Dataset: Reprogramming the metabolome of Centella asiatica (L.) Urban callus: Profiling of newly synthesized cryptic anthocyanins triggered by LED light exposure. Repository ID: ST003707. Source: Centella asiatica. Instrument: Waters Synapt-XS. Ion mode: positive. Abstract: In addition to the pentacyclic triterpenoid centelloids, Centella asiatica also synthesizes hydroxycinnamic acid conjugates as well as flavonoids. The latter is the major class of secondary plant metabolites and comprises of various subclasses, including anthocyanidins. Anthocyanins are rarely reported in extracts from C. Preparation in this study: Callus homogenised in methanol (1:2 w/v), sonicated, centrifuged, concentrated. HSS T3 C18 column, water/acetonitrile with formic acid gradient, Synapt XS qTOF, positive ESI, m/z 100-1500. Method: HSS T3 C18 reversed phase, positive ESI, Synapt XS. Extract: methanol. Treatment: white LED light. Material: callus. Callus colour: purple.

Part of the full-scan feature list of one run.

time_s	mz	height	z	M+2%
1080	192.080	5.6e2	-	-
1080	424.806	3.9e2	2	-
1080	725.514	3.4e2	-	-
1080	125.997	3.3e2	-	-
1080	396.288	2.7e2	-	-
1080	183.001	6.1e2	-	-
1080	182.005	6.0e2	-	-
1080	223.034	4.3e2	-	-
1080	243.026	4.3e2	-	-
1080	687.552	3.0e2	1	-
1080	454.304	2.7e2	-	-
1080	186.000	2.3e2	-	-
1080	383.771	2.1e2	-	-
1080	181.031	2.1e2	-	-
1080	404.787	2.0e2	2	-
1081	576.551	4.6e2	-	-
1081	354.317	4.6e2	-	-
1081	260.034	3.9e2	-	-
1081	207.036	3.6e2	-	-
1081	219.004	3.2e2	-	-
1081	577.570	2.4e2	-	-
1081	201.995	2.4e2	-	-
1081	191.000	2.2e2	-	-
1081	225.050	3.7e2	-	-
1081	140.002	2.4e2	-	-
1081	224.007	3.7e2	-	-
1081	216.002	2.5e2	-	-
1081	264.977	6.0e2	-	-
1081	216.002	2.5e2	-	-
1082	306.010	2.2e2	-	-
1082	228.006	2.3e2	-	-
1082	224.028	2.3e2	-	-
1082	200.007	2.5e2	-	-
1083	354.318	4.2e2	-	-
1083	359.267	2.4e2	-	-
1083	264.981	3.8e2	-	-
1083	230.157	2.7e2	-	-
1084	170.111	2.1e2	-	-
1085	230.164	2.4e2	-	-
1085	359.270	2.4e2	-	-
1085	618.826	2.2e2	-	-
1086	354.316	2.7e2	-	-
1086	496.909	2.8e2	-	-
1086	199.200	2.1e2	-	-
1087	171.165	4.5e2	-	-
1088	416.930	2.7e2	-	-
1088	360.941	2.3e2	-	-
1088	387.974	2.0e2	-	-
1088	257.955	5.3e2	-	-
1088	322.988	3.2e2	-	-
1088	299.968	2.0e2	-	-
1088	281.958	3.7e2	-	-
1088	262.912	2.1e2	-	-
1088	187.143	3.2e2	-	-
1088	416.943	2.5e2	-	-
1090	174.144	2.3e2	-	-
1091	359.271	2.0e2	-	-
1095	224.013	2.1e2	-	-
1096	199.198	2.0e2	-	-
1097	264.981	4.1e2	-	-
1097	354.312	2.3e2	-	-
1097	187.143	2.4e2	-	-
1099	223.951	2.1e2	-	-
1100	280.121	3.2e2	-	-
1100	199.047	2.3e2	-	-
1101	264.979	2.1e2	-	-
1102	158.109	2.0e2	-	-
1104	280.124	2.0e2	-	-
1105	158.977	3.4e2	-	-
1109	200.006	7.0e2	-	-
1110	158.017	3.4e2	-	-
1111	191.010	4.8e2	-	-
1112	280.124	2.5e2	-	-
1115	280.120	2.9e2	-	-
1117	354.312	2.3e2	-	-
1118	183.001	2.1e2	-	-
1121	280.117	2.0e2	-	-
1121	185.004	2.0e2	-	-
1122	200.006	4.2e2	-	-
1124	171.165	2.7e2	-	-
1126	280.119	2.4e2	-	-
1128	158.975	5.6e2	-	-
1128	171.164	2.4e2	-	-
1130	280.118	2.0e2	-	-
1130	185.002	2.2e2	-	-
1130	183.000	2.1e2	-	-
1131	224.149	2.3e2	-	-
1132	280.123	2.6e2	-	-
1133	158.016	2.1e2	-	-
1134	280.116	2.1e2	-	-
1135	200.004	2.5e2	-	-
1136	200.007	2.9e2	-	-
1139	171.165	2.0e2	-	-
1140	183.001	2.2e2	-	-
1143	280.121	3.1e2	-	-
1147	171.166	2.3e2	-	-
1148	280.120	2.3e2	-	-
1149	200.006	2.9e2	-	-
1150	183.003	2.0e2	-	-
1152	280.119	2.1e2	-	-
1155	280.121	2.6e2	-	-
1156	185.003	2.2e2	-	-
1156	171.163	2.4e2	-	-
1157	200.006	2.8e2	-	-
1157	176.987	2.3e2	-	-
1158	224.148	3.2e2	-	-
1161	185.001	2.2e2	-	-
1163	280.118	2.3e2	-	-
1163	280.122	2.3e2	-	-
1165	224.150	2.0e2	-	-
1168	279.183	2.4e2	-	-
1170	224.146	2.1e2	-	-
1170	176.988	1.9e2	-	-
1171	280.120	2.6e2	-	-
1176	224.148	2.3e2	-	-
1184	224.145	2.3e2	-	-
1184	200.005	2.3e2	-	-
1185	185.002	2.6e2	-	-
1197	279.184	2.2e2	-	-
1197	224.151	2.8e2	-	-
